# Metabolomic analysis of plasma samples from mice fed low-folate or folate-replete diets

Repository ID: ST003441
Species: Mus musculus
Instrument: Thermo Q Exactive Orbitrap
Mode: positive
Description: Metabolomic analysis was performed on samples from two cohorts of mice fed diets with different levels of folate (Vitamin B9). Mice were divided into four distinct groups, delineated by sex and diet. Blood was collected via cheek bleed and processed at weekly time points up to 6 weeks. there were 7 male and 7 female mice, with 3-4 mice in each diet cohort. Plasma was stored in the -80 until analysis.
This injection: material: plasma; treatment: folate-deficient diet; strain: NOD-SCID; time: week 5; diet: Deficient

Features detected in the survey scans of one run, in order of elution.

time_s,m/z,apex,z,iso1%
193,635.344,9.2e4,-,-
194,223.118,2.9e5,-,-
194,796.524,1.6e5,-,-
194,269.090,1.5e5,-,-
194,112.076,1.5e5,-,-
194,122.071,1.4e5,-,-
194,138.055,1.3e5,-,-
194,176.092,1.2e5,-,-
194,267.134,9.9e4,-,-
194,243.134,9.8e4,-,-
195,103.955,3.8e5,-,-
195,795.606,1.8e5,1,64
195,212.081,1.3e5,-,-
195,101.071,1.1e5,-,-
195,232.118,1.0e5,-,-
195,420.332,9.5e4,-,-
196,233.915,9.7e5,-,-
196,621.314,4.9e5,-,-
196,228.232,4.4e5,-,-
196,84.508,3.8e5,-,-
196,253.128,2.7e5,-,-
196,272.186,2.5e5,-,-
196,237.911,2.3e5,-,-
196,87.063,1.9e5,-,-
196,621.815,1.5e5,-,-
196,212.175,1.5e5,-,-
196,353.207,1.5e5,-,-
196,190.086,1.2e5,-,-
196,132.102,1.1e5,-,-
196,270.155,1.1e5,-,-
196,173.117,1.1e5,-,-
196,180.102,1.1e5,-,-
196,213.160,9.4e4,-,-
197,392.287,5.2e5,-,-
197,371.315,1.7e5,-,-
197,166.123,1.2e5,-,-
199,835.074,1.1e6,-,-
199,104.071,6.3e5,-,-
199,153.091,2.9e5,-,-
199,244.154,2.3e5,-,-
199,152.107,1.7e5,-,-
199,89.729,1.6e5,-,-
199,87.287,1.2e5,-,-
199,92.082,1.2e5,-,-
199,273.145,1.1e5,-,-
200,124.112,4.8e5,-,-
200,634.340,2.2e5,-,-
200,105.954,1.8e5,-,-
200,282.191,1.7e5,-,-
200,229.119,1.5e5,-,-
200,90.177,1.4e5,-,-
200,92.732,1.3e5,-,-
200,92.639,1.2e5,-,-
200,199.108,1.1e5,-,-
200,843.404,1.0e5,-,-
200,178.053,1.0e5,-,-
200,129.066,9.7e4,-,-
201,270.315,1.0e6,-,-
201,235.081,2.0e5,-,-
201,236.073,1.5e5,-,-
201,289.249,1.3e5,-,-
201,151.087,1.2e5,-,-
201,656.322,1.1e5,-,-
202,140.082,2.3e5,-,-
202,135.060,1.7e5,-,-
202,116.115,1.5e5,-,-
202,787.663,1.2e5,-,-
202,899.787,1.2e5,-,-
202,902.814,1.0e5,-,-
203,87.063,2.1e5,-,-
203,758.639,1.8e5,-,-
203,186.113,1.1e5,-,-
203,331.002,1.1e5,-,-
203,736.575,1.0e5,-,-
203,331.150,9.7e4,-,-
203,225.123,9.7e4,-,-
205,149.071,2.4e5,-,-
205,188.092,1.7e5,-,-
205,90.177,1.3e5,-,-
205,745.556,1.3e5,-,-
205,92.732,1.1e5,-,-
205,210.113,1.1e5,-,-
205,148.060,1.1e5,-,-
205,138.066,1.0e5,-,-
205,161.096,9.6e4,-,-
206,195.077,5.5e5,-,-
206,114.128,2.4e5,-,-
206,181.134,1.6e5,-,-
206,204.066,1.3e5,-,-
207,452.737,5.4e5,-,-
207,167.082,4.6e5,-,-
207,263.139,2.2e5,-,-
207,190.071,2.0e5,-,-
207,242.223,1.9e5,-,-
207,92.082,1.1e5,-,-
208,185.092,9.4e5,1,10
208,160.133,6.1e5,-,-
208,135.107,3.0e5,-,-
208,842.401,2.0e5,-,-
208,297.160,1.1e5,-,-
